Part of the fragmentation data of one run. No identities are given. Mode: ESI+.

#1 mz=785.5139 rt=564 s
87.0456,14; 145.0850,6; 203.1299,12; 261.1673,7; 341.1953,5; 342.2002,5; 762.5063,8; 763.0166,5; 783.1709,9; 785.5131,100

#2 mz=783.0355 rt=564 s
87.0457,100; 145.0863,51; 200.1182,28; 203.1268,49; 258.1609,23; 261.1706,39; 291.2160,21; 417.2424,32; 475.3009,25; 591.3705,30

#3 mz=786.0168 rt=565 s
87.0461,34; 119.0855,11; 200.1221,9; 203.1281,11; 417.2420,11; 475.2845,10; 591.3701,9; 762.5150,14; 763.5183,8; 786.0139,100

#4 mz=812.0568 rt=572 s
87.0451,92; 145.0870,32; 159.1392,27; 175.1309,27; 200.1228,36; 203.1282,100; 229.1401,31; 261.1705,73; 319.2047,26; 417.2375,26

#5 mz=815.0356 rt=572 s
87.0447,8; 200.1200,8; 203.1260,17; 229.1414,6; 261.1669,7; 360.2083,8; 417.2475,5; 791.5271,7; 792.0275,6; 815.0368,100

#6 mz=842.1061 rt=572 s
117.0914,83; 157.1219,29; 173.1182,30; 175.1315,51; 186.1243,100; 215.1460,31; 233.1736,23; 313.1975,30; 680.4614,23; 814.5275,27

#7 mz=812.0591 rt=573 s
87.0462,100; 145.0880,30; 175.1299,22; 203.1275,64; 229.1433,30; 233.1738,42; 359.1954,23; 399.2448,24; 419.2570,26; 591.3801,30

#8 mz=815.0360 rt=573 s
87.0447,25; 115.0778,10; 117.0911,20; 200.1229,23; 203.1267,12; 319.2074,13; 342.1916,12; 533.3236,19; 591.4037,13; 815.0372,100

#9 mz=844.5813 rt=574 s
115.0772,28; 117.0918,45; 157.1028,38; 175.1338,55; 176.1348,39; 233.1777,43; 302.8206,27; 563.3867,28; 814.5330,27; 844.5780,100

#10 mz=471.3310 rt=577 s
80.9488,9; 154.0825,10; 184.8914,8; 202.1494,8; 225.8796,9; 236.9929,8; 284.8186,8; 337.0005,9; 456.4427,9; 471.3279,100

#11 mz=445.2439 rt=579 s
105.0722,12; 107.9701,13; 341.0297,12; 341.1883,22; 357.1839,13; 399.2373,33; 443.1435,14; 443.3028,13; 443.3346,15; 445.2431,100

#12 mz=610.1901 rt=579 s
149.0471,22; 167.0570,29; 221.0861,24; 239.0971,48; 240.0969,20; 285.0118,59; 299.0647,58; 355.0727,100; 356.0737,41; 357.0721,22

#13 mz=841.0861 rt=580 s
87.0469,83; 117.0930,38; 175.1326,27; 200.1229,42; 203.1304,100; 233.1722,48; 261.1735,48; 417.2499,48; 475.2903,56; 533.3546,32

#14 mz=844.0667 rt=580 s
87.0473,42; 200.1225,12; 203.1322,28; 255.1547,15; 261.1753,11; 341.1887,10; 573.3648,12; 820.5634,12; 841.5989,11; 844.0621,100

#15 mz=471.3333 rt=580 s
109.0752,14; 139.0865,12; 165.1039,14; 168.9912,11; 193.1102,11; 257.0836,11; 261.0768,11; 311.1791,12; 469.3938,20; 471.3321,100

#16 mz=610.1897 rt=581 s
149.0449,20; 167.0566,27; 221.0861,32; 239.0980,52; 267.0005,18; 285.0103,51; 299.0631,62; 300.0625,20; 355.0739,100; 356.0727,48

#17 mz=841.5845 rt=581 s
87.0477,71; 117.0917,100; 200.1248,88; 204.1319,47; 229.1450,71; 242.8505,48; 261.1652,40; 284.8233,36; 359.2162,39; 765.5034,43

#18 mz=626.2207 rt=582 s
223.0655,83; 225.0453,49; 285.0128,53; 286.0130,32; 299.0639,80; 355.0704,100; 356.0736,28; 359.0348,55; 623.0361,99; 624.0447,33

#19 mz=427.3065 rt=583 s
101.0645,14; 108.1408,11; 145.0189,16; 169.0299,11; 176.0696,11; 204.9126,11; 243.2130,17; 362.8158,11; 366.1480,14; 427.3087,100

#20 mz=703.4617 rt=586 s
120.0907,10; 198.8644,10; 304.9616,12; 344.7744,14; 371.1713,11; 373.3575,12; 411.2804,14; 489.0650,14; 699.9866,11; 703.4614,100

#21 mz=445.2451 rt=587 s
80.9499,11; 80.9678,13; 82.9492,14; 110.0594,11; 275.1276,14; 353.2245,11; 399.2381,16; 443.3037,16; 443.3370,22; 445.2438,100

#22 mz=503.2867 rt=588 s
98.9236,12; 107.9704,10; 176.0671,20; 184.8886,15; 285.2393,12; 448.3727,11; 457.2808,38; 458.2789,16; 501.5187,13; 503.2840,100

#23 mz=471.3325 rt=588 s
96.9231,9; 107.9672,12; 125.0952,12; 162.0554,9; 184.8907,11; 191.0686,11; 211.1717,9; 284.8165,9; 357.1434,9; 471.3337,100

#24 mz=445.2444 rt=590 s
172.0333,9; 184.8928,12; 280.1255,11; 284.8197,9; 332.3432,12; 399.2383,36; 400.2383,17; 443.2963,19; 443.3370,27; 445.2412,100

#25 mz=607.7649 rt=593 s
117.0939,99; 158.9622,100; 233.1731,76; 291.2190,78; 341.7691,78; 351.2255,81; 371.1660,72; 371.2426,97; 447.2928,72; 542.6666,79

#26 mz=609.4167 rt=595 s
175.1284,43; 176.0372,22; 184.8931,30; 216.9207,33; 255.1607,31; 299.0595,29; 310.3151,27; 371.2422,26; 496.3365,32; 609.4157,100

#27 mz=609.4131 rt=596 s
158.9650,48; 184.8891,39; 200.9547,47; 216.9253,100; 218.9170,50; 256.8144,41; 314.2110,42; 415.0356,40; 447.2955,44; 609.4130,95

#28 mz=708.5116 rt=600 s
216.9237,27; 226.9519,65; 232.8989,26; 495.2659,86; 496.2707,32; 551.3289,89; 552.3324,31; 607.3901,100; 608.3974,41; 663.4567,36

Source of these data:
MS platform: maxis
Preparation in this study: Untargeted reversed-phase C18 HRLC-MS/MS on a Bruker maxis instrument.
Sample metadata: run type: medium control; medium: RPMI
Study: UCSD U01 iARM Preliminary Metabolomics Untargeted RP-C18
